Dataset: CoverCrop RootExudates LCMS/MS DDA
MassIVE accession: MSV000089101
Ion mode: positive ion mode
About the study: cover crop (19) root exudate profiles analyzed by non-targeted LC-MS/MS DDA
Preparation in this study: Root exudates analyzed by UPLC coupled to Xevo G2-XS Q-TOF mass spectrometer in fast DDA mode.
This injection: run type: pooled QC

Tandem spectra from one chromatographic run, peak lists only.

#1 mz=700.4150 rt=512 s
[(89.0597, 170); (89.0667, 40); (105.0711, 188); (105.0767, 50); (116.0700, 50); (121.0644, 295); (131.0746, 153); (131.0835, 85); (133.0876, 999); (147.0791, 105); (165.0893, 56); (165.0953, 50); (177.1113, 337); (177.1242, 72); (193.1219, 47); (209.1162, 53); (221.1422, 102); (223.1073, 102); (225.1269, 135); (235.1473, 40); (251.1514, 47); (253.1414, 63); (265.1693, 56); (269.1571, 430); (270.1546, 79); (270.1669, 68); (309.1977, 50); (313.1796, 94); (401.2294, 38); (577.3332, 43); (579.3310, 62); (683.3989, 296); (683.4287, 122); (684.4017, 76); (684.4280, 50); (684.4457, 40)]

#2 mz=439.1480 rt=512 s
[(79.0499, 454); (81.0629, 394); (105.0677, 545); (107.9673, 378); (114.0896, 409); (121.1054, 712); (145.1060, 454); (147.0818, 621); (163.0687, 363); (163.0784, 500); (164.1226, 969); (169.1083, 606); (182.1664, 772); (183.0372, 439); (185.0435, 636); (194.1622, 363); (214.1492, 681); (219.1073, 817); (255.1438, 590); (262.1931, 530); (265.2019, 378); (269.2246, 378); (284.2063, 817); (289.2038, 772); (319.2032, 500); (325.1706, 666); (341.2428, 378); (351.1882, 394); (357.1260, 666); (357.3076, 500); (361.1044, 681); (369.2596, 378); (377.2794, 439); (399.2211, 742); (411.3264, 681); (420.8257, 999)]

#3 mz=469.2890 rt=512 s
[(100.1140, 30); (167.1224, 26); (171.0624, 121); (171.0729, 59); (173.0834, 39); (199.1794, 27); (215.0913, 87); (215.1054, 32); (216.0980, 101); (259.1167, 999); (260.1203, 37); (261.1330, 44); (303.2330, 44); (305.1103, 404); (306.1105, 39); (321.2392, 32); (365.2672, 27); (429.2397, 29); (434.2347, 33); (451.2942, 59)]

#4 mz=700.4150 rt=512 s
[(87.0427, 110); (89.0606, 274); (105.0694, 215); (105.0747, 231); (121.0660, 436); (130.0484, 56); (131.0685, 73); (131.0753, 167); (133.0861, 999); (147.0800, 99); (165.0902, 59); (175.1000, 94); (175.1123, 98); (177.1069, 174); (177.1180, 166); (209.1157, 65); (221.1362, 239); (223.1135, 105); (225.1232, 78); (235.1383, 125); (251.1444, 65); (255.1554, 53); (265.1726, 94); (269.1555, 587); (270.1566, 92); (271.2780, 59); (295.1734, 90); (309.1945, 55); (313.1785, 108); (353.2298, 57); (397.2508, 64); (579.3718, 56); (661.2258, 63); (683.3751, 151); (683.4019, 302); (684.4078, 387)]

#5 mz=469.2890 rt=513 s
[(125.1083, 33); (136.9208, 42); (171.0618, 40); (173.0759, 27); (201.1764, 29); (215.0899, 54); (219.0927, 24); (259.1170, 999); (260.1187, 103); (261.1308, 28); (261.1421, 34); (305.1097, 226); (322.2616, 32); (451.3217, 25)]

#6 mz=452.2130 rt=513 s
[(95.0888, 214); (107.0866, 203); (109.1041, 282); (121.1007, 661); (133.0933, 180); (145.0956, 214); (147.1200, 541); (147.1290, 275); (149.0194, 180); (159.1188, 255); (161.1286, 342); (161.1379, 243); (173.1373, 537); (175.1478, 532); (177.1607, 297); (187.1504, 672); (187.1583, 203); (189.1630, 633); (189.1718, 295); (191.1757, 267); (201.1626, 999); (203.1782, 963); (203.1960, 199); (205.1581, 312); (213.1686, 304); (215.1767, 398); (217.1623, 267); (219.1779, 188); (227.1951, 277); (233.1331, 210); (243.2188, 274); (245.1572, 312); (255.2170, 177); (283.1802, 193); (407.2886, 188); (407.3390, 436)]

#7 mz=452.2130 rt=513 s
[(109.1069, 266); (133.1007, 343); (135.1186, 231); (137.0634, 201); (145.1010, 376); (147.1154, 211); (161.1352, 356); (163.1458, 181); (171.1023, 196); (175.1455, 311); (175.1540, 271); (177.1731, 171); (187.1523, 507); (189.1671, 649); (201.1548, 283); (201.1665, 875); (203.1857, 999); (205.1564, 354); (213.0499, 246); (215.1833, 336); (219.1414, 226); (219.1733, 186); (243.2172, 241); (267.2136, 186); (283.1940, 181); (289.0367, 191); (327.1270, 216); (347.1967, 336); (387.1589, 306); (394.0746, 201); (407.3244, 462); (407.3422, 376); (413.1991, 176); (416.2917, 270); (434.3317, 196); (435.3207, 241)]

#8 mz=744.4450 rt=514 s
[(87.0475, 45); (89.0610, 271); (105.0716, 298); (121.0643, 185); (131.0715, 210); (133.0858, 999); (147.0794, 103); (163.1086, 43); (175.0948, 62); (177.1124, 465); (221.1401, 200); (223.1166, 110); (225.1254, 122); (251.1372, 42); (265.1741, 41); (269.1508, 359); (269.1647, 84); (270.1543, 110); (270.1656, 58); (279.1702, 41); (295.1650, 70); (299.1794, 42); (299.1900, 43); (309.1931, 43); (313.1815, 134); (341.1931, 58); (397.2486, 95); (403.2554, 39); (445.2579, 97); (504.3137, 54); (623.3726, 132); (624.3759, 47); (727.3745, 51); (727.4287, 617); (728.4266, 192); (744.4502, 706)]

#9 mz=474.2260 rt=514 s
[(80.0560, 285); (105.0708, 285); (113.1087, 381); (133.0990, 297); (133.1069, 404); (138.1286, 892); (145.0568, 381); (165.0807, 297); (182.0729, 333); (245.0112, 404); (275.2566, 321); (279.1251, 285); (297.1759, 547); (300.0981, 309); (327.2457, 369); (332.1136, 357); (334.3158, 321); (349.2315, 345); (374.2204, 999); (392.2274, 464); (399.1315, 333); (399.2956, 369); (415.2556, 583); (429.2635, 321); (429.3186, 464); (432.1411, 381); (432.2522, 309); (434.1942, 321); (438.2918, 476); (455.2198, 285); (456.2021, 404); (457.3133, 304)]

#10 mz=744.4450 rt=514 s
[(89.0591, 290); (89.0704, 87); (105.0767, 60); (131.0702, 84); (133.0853, 999); (133.0974, 142); (147.0801, 61); (165.0920, 196); (175.0997, 81); (177.1131, 743); (209.1227, 67); (221.1398, 192); (223.1154, 129); (225.1300, 136); (237.1554, 61); (255.1626, 99); (255.1714, 67); (265.1566, 61); (265.1689, 186); (269.1551, 566); (270.1593, 173); (295.1681, 128); (297.1761, 90); (299.1851, 96); (309.1896, 69); (313.1774, 146); (347.1843, 60); (397.2428, 74); (425.2404, 78); (441.2709, 67); (469.2022, 128); (504.3203, 94); (623.3511, 126); (727.4305, 576); (728.4349, 404); (744.4538, 795)]

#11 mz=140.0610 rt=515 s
[(78.0303, 68); (80.9800, 135); (89.0339, 53); (93.0642, 129); (94.0664, 88); (98.9639, 62); (98.9849, 53); (99.0141, 62); (100.0769, 332); (114.0478, 59); (115.0507, 315); (115.0567, 999)]

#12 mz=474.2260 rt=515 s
[(95.0479, 346); (135.0811, 759); (159.0789, 892); (179.1516, 333); (191.1858, 373); (204.9828, 320); (206.1032, 479); (209.1144, 506); (239.1002, 333); (275.1873, 439); (287.1417, 373); (303.1417, 493); (308.2763, 999); (314.1007, 439); (321.0753, 439); (345.8763, 439); (347.1912, 866); (377.1112, 386); (382.2867, 479); (382.3183, 666); (391.2756, 359); (393.2424, 320); (399.2448, 359); (410.3244, 493); (413.3111, 320); (415.2774, 373); (418.6809, 373); (419.2405, 399); (428.2883, 346); (431.3085, 346); (433.2127, 692); (438.2092, 346); (439.2153, 386); (439.3746, 373); (456.2031, 359); (457.1823, 333)]

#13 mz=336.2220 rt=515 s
[(83.0935, 81); (95.0851, 53); (100.1130, 340); (100.1211, 94); (107.0924, 58); (109.1009, 213); (121.1023, 50); (125.0948, 119); (125.1041, 88); (135.0820, 517); (137.0945, 88); (137.1015, 66); (139.0755, 169); (149.1353, 270); (151.1536, 193); (163.0755, 107); (165.1623, 76); (167.1437, 144); (167.1502, 54); (177.1267, 124); (177.1395, 76); (180.1023, 90); (193.1584, 100); (194.1634, 51); (195.1387, 999); (196.1418, 126); (208.1658, 51); (219.1418, 55); (237.1662, 79); (249.1462, 79); (254.1724, 87); (254.1853, 76); (262.1795, 153); (290.2432, 131); (290.2550, 132); (318.2460, 91)]

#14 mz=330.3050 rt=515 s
[(70.0644, 62); (85.1061, 37); (88.0769, 281); (91.0582, 45); (102.0900, 57); (102.0955, 71); (106.0827, 113); (106.0887, 176); (106.0952, 55); (286.3103, 93); (302.1435, 43); (312.3286, 999); (313.1820, 45); (313.3290, 151)]

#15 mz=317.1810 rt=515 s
[(93.0723, 230); (105.0701, 141); (107.0864, 258); (119.0868, 132); (121.1023, 159); (133.1005, 139); (135.0884, 114); (135.1159, 157); (145.1030, 590); (147.1132, 106); (149.0980, 303); (153.0936, 174); (159.0767, 104); (159.1156, 215); (161.1348, 241); (163.1131, 460); (171.1145, 149); (173.1328, 248); (183.1151, 139); (189.1208, 157); (189.1335, 247); (197.1341, 376); (211.1467, 113); (215.1403, 396); (215.1511, 335); (216.1493, 143); (225.1671, 105); (228.1841, 102); (229.1582, 196); (241.1943, 103); (243.2119, 373); (253.1957, 492); (254.2078, 152); (261.1528, 162); (271.2079, 999); (272.2036, 132)]

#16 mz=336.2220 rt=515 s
[(83.0834, 54); (83.0907, 64); (95.0885, 42); (100.1103, 206); (100.1176, 138); (109.1026, 266); (125.0964, 55); (135.0827, 294); (137.0918, 89); (137.1002, 242); (139.0734, 121); (139.0798, 99); (149.1326, 278); (150.1387, 78); (151.1480, 131); (163.0802, 85); (165.1686, 53); (173.1295, 51); (177.1275, 136); (177.1384, 69); (180.1032, 75); (180.1147, 46); (191.1458, 54); (193.1580, 101); (195.1418, 999); (196.1394, 89); (219.1375, 48); (254.1732, 102); (254.1826, 84); (262.1824, 184); (277.1787, 75); (290.2486, 249); (290.2596, 97); (291.1927, 62); (318.2551, 55); (319.2440, 49)]

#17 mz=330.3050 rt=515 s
[(70.0695, 47); (88.0704, 35); (88.0764, 127); (91.0533, 36); (102.0900, 68); (102.0956, 44); (106.0794, 33); (106.0912, 232); (286.3073, 72); (312.1990, 33); (312.3260, 999); (313.3221, 118); (313.3365, 57)]

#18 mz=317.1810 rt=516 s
[(91.0567, 164); (93.0704, 181); (107.0841, 282); (107.0925, 141); (119.0874, 212); (131.0874, 167); (133.0991, 114); (135.0821, 154); (139.0779, 145); (145.1047, 541); (147.1182, 216); (149.0974, 315); (157.1010, 125); (159.0803, 133); (159.1101, 128); (159.1160, 329); (161.1318, 212); (161.1407, 153); (163.1033, 121); (163.1149, 518); (173.1312, 140); (175.1169, 129); (189.1281, 317); (197.1357, 737); (211.1505, 186); (215.1433, 986); (216.1501, 118); (229.1544, 132); (229.1681, 127); (243.2076, 191); (243.2178, 158); (253.1982, 750); (254.1955, 120); (271.2047, 999); (272.2181, 130); (299.1977, 122)]

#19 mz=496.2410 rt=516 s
[(496.2637, 999); (496.3200, 14); (496.3464, 7)]

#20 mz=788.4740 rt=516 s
[(87.0430, 42); (89.0611, 133); (89.0693, 39); (105.0707, 65); (121.0646, 88); (131.0723, 66); (133.0877, 546); (134.0921, 26); (175.0925, 39); (175.0994, 60); (177.1130, 277); (177.1219, 60); (178.1190, 23); (179.1290, 24); (193.1211, 22); (221.1425, 122); (222.1441, 34); (223.1126, 66); (255.1680, 34); (265.1638, 38); (269.1540, 232); (297.1716, 31); (309.1927, 48); (313.1815, 66); (341.1969, 29); (341.2152, 23); (341.2290, 25); (445.2567, 28); (641.3463, 22); (667.3802, 36); (667.4033, 33); (771.4537, 466); (771.4875, 88); (772.4550, 152); (772.4776, 45); (788.4807, 999)]

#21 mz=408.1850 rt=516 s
[(105.0685, 266); (119.0902, 248); (121.0948, 309); (121.0999, 558); (152.0545, 266); (159.1062, 238); (167.0983, 999); (168.0587, 248); (173.1301, 358); (188.1521, 229); (195.1161, 248); (217.1134, 284); (228.1035, 486); (233.0698, 367); (235.2018, 413); (242.1265, 458); (259.2090, 266); (282.2260, 257); (291.1685, 257); (294.2924, 238); (297.0789, 257); (298.2313, 330); (307.2065, 229); (309.2004, 477); (327.1472, 330); (335.2663, 257); (349.1571, 229); (351.1508, 229); (362.2525, 248); (362.2975, 275); (367.1918, 358); (368.1900, 440); (380.0880, 238); (391.2151, 248); (391.3296, 413); (400.2090, 284)]

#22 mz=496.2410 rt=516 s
[(208.1495, 999); (401.2791, 858)]

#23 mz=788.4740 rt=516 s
[(87.0435, 31); (87.0495, 23); (89.0581, 111); (89.0659, 73); (105.0741, 25); (121.0695, 86); (131.0677, 29); (131.0905, 53); (133.0857, 364); (133.0923, 133); (158.0493, 30); (165.0872, 39); (175.0973, 25); (177.1159, 202); (221.1385, 61); (223.1087, 22); (251.1455, 22); (265.1651, 52); (267.1865, 24); (269.1486, 48); (269.1591, 108); (277.1682, 25); (309.1931, 34); (353.2135, 32); (401.2417, 42); (445.2669, 81); (490.2859, 21); (579.3394, 22); (596.3493, 25); (667.3934, 23); (668.3768, 35); (727.4080, 21); (771.4571, 425); (772.4581, 181); (779.7328, 22); (788.4818, 999)]

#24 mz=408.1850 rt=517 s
[(81.0697, 263); (93.0746, 318); (101.0257, 307); (105.0737, 307); (119.0878, 450); (121.0716, 263); (122.0974, 274); (123.0821, 242); (141.1273, 483); (149.0634, 307); (160.9964, 274); (173.0992, 285); (183.1017, 263); (184.1124, 242); (187.1581, 560); (191.0700, 263); (197.0385, 296); (197.0896, 329); (210.0989, 395); (215.1537, 428); (219.2022, 263); (223.1575, 307); (241.0892, 329); (261.1402, 307); (262.1413, 351); (263.1047, 483); (269.1925, 318); (287.1815, 340); (315.1944, 318); (316.0420, 263); (349.1536, 999); (361.2414, 274); (364.2482, 549); (367.2201, 439); (390.0242, 318); (391.1888, 472)]

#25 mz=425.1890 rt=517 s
[(103.0573, 21); (105.0695, 50); (110.0338, 454); (121.0635, 33); (123.0399, 113); (123.0458, 247); (133.0851, 37); (138.0597, 124); (138.0666, 366); (139.0693, 30); (151.0744, 30); (209.0745, 40); (210.0859, 806); (210.0949, 266); (211.0916, 100); (222.0894, 23); (228.1956, 60); (237.1124, 89); (238.1185, 46); (239.1226, 98); (239.1362, 45); (242.1364, 32); (259.1211, 20); (311.1473, 34); (325.1624, 21); (343.1315, 999); (343.1546, 48); (344.1343, 110); (385.1708, 21); (405.2056, 21)]

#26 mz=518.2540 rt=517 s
[(479.1548, 999)]

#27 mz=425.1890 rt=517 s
[(105.0689, 27); (105.0749, 41); (110.0353, 578); (121.0613, 34); (121.0709, 47); (121.1004, 67); (123.0442, 436); (133.0890, 48); (135.1244, 57); (138.0652, 624); (139.0714, 68); (143.1233, 29); (159.1182, 23); (199.1508, 32); (203.1003, 36); (209.0762, 37); (209.0832, 126); (210.0876, 999); (211.0918, 217); (212.1012, 38); (228.1956, 106); (228.2085, 31); (237.1098, 125); (238.1091, 67); (238.1271, 73); (239.1257, 122); (242.1235, 25); (273.1289, 29); (311.1461, 52); (325.1631, 47); (343.1332, 955); (344.1247, 78); (344.1399, 94); (362.2836, 29); (382.2374, 25); (397.1822, 28)]

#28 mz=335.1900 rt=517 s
[(95.0879, 505); (109.1032, 419); (117.0637, 258); (117.0706, 269); (123.1252, 322); (135.0840, 892); (136.0830, 290); (147.1180, 344); (157.0299, 290); (161.0660, 365); (163.0057, 644); (164.1024, 258); (165.0434, 322); (170.1163, 344); (171.0755, 398); (178.1266, 269); (179.1434, 269); (183.1178, 269); (192.1436, 644); (209.1082, 269); (218.0943, 999); (220.1685, 376); (221.1141, 236); (231.0774, 333); (232.1445, 269); (234.1895, 236); (235.1784, 462); (236.1650, 376); (254.0966, 258); (275.2309, 537); (276.2408, 258); (278.1296, 247); (278.9679, 387); (294.1838, 247); (295.1620, 440); (302.1197, 451)]

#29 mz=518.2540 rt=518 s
[(518.2766, 999); (518.3420, 15); (518.3748, 5)]

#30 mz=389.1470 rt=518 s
[(107.0497, 87); (117.0716, 24); (118.0791, 29); (119.0467, 34); (119.0549, 29); (135.0814, 999); (136.0822, 38); (196.0879, 162); (196.1030, 55); (197.0992, 39); (211.1115, 31); (212.1171, 20); (251.1419, 30); (330.1651, 27); (345.1868, 438); (346.1823, 51); (346.1963, 69)]

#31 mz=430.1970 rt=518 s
[(75.0041, 141); (77.0436, 99); (93.0775, 290); (98.9855, 999); (102.0562, 70); (105.0769, 109); (121.0627, 108); (121.1006, 75); (131.0491, 49); (149.0998, 52); (186.0907, 71); (186.1430, 123); (187.1154, 61); (206.0476, 49); (208.1368, 80); (214.1773, 82); (242.1672, 71); (272.2740, 162); (303.2145, 50); (312.0933, 59); (313.1833, 49); (315.3200, 59); (317.1330, 49); (345.2086, 83); (356.1459, 59); (371.2502, 94); (384.2974, 50); (412.2901, 83); (413.2421, 72); (419.9203, 47)]

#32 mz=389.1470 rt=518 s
[(105.0708, 32); (107.0480, 184); (107.0587, 25); (119.0541, 59); (135.0815, 999); (136.0836, 59); (196.0896, 159); (196.1033, 30); (211.1129, 22); (251.1389, 40); (302.1301, 36); (317.1605, 37); (345.1858, 469); (346.1868, 104); (362.3147, 23); (371.2377, 37)]

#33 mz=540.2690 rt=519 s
[(540.2901, 999)]

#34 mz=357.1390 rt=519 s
[(81.0788, 61); (95.0479, 90); (95.0856, 35); (123.0488, 40); (148.0552, 36); (151.1120, 36); (151.1491, 68); (158.0592, 40); (159.0424, 187); (159.0802, 65); (161.1031, 67); (161.1415, 52); (162.0718, 38); (164.0555, 38); (175.1261, 65); (183.1176, 56); (187.0770, 999); (191.0726, 49); (191.0837, 38); (194.9216, 36); (200.0482, 39); (205.0838, 36); (205.0931, 59); (213.0318, 36); (225.8484, 45); (226.2195, 39); (251.1656, 36); (271.2062, 65); (276.2223, 94); (296.3068, 113); (300.2299, 56); (306.0601, 62); (316.1982, 52); (317.1743, 43); (317.2132, 46); (355.2162, 82)]

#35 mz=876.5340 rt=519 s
[(87.0434, 13); (89.0572, 10); (89.0619, 9); (105.0750, 11); (119.0516, 9); (121.0651, 19); (121.0718, 17); (131.0674, 9); (133.0865, 102); (175.0930, 8); (175.1013, 19); (177.1129, 67); (178.1151, 10); (265.1603, 10); (265.1692, 11); (269.1523, 43); (269.1654, 12); (270.1566, 13); (279.1551, 9); (309.1883, 30); (313.1846, 18); (353.2188, 9); (397.2496, 14); (402.2390, 13); (416.2079, 9); (441.2630, 9); (445.2652, 23); (489.2871, 11); (533.3140, 12); (727.7340, 9); (755.4496, 13); (771.4692, 16); (841.4033, 12); (859.5030, 217); (860.5140, 128); (876.5331, 999)]

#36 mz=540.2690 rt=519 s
[(540.2903, 999)]

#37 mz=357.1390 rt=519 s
[(93.0742, 29); (95.0464, 36); (95.0529, 56); (97.0438, 22); (108.8862, 28); (149.0939, 26); (159.0429, 64); (159.0813, 91); (161.1002, 52); (163.0450, 24); (171.0861, 31); (187.0762, 999); (187.1537, 22); (189.0930, 57); (189.1856, 21); (205.0856, 45); (215.0761, 41); (219.1363, 33); (228.0735, 29); (229.1875, 28); (235.1386, 34); (240.1726, 22); (246.0328, 25); (253.1927, 23); (257.8881, 36); (258.1514, 26); (282.2885, 33); (283.1738, 26); (287.2160, 42); (296.2965, 31); (355.2331, 22)]

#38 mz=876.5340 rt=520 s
[(89.0588, 26); (121.0661, 31); (131.0718, 16); (131.0880, 14); (133.0859, 108); (134.0893, 9); (157.0953, 9); (165.0936, 10); (165.1014, 9); (175.1020, 22); (176.1017, 9); (177.1143, 72); (209.1210, 8); (219.1270, 14); (221.1381, 34); (224.1311, 8); (255.1659, 9); (265.1676, 28); (269.1472, 12); (269.1580, 13); (269.1679, 8); (309.1884, 9); (309.2058, 10); (313.1783, 21); (353.2193, 33); (363.6825, 11); (445.2695, 12); (489.2708, 13); (489.3054, 8); (622.3791, 11); (859.5037, 189); (859.5411, 49); (860.4740, 19); (860.5209, 64); (864.7864, 8); (876.5325, 999)]

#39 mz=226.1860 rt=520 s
[(55.0538, 22); (74.0606, 30); (83.0881, 31); (88.0763, 244); (99.9698, 23); (102.0910, 121); (144.1386, 999); (145.1393, 55); (145.1459, 54)]

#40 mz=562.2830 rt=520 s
[(562.3028, 999)]
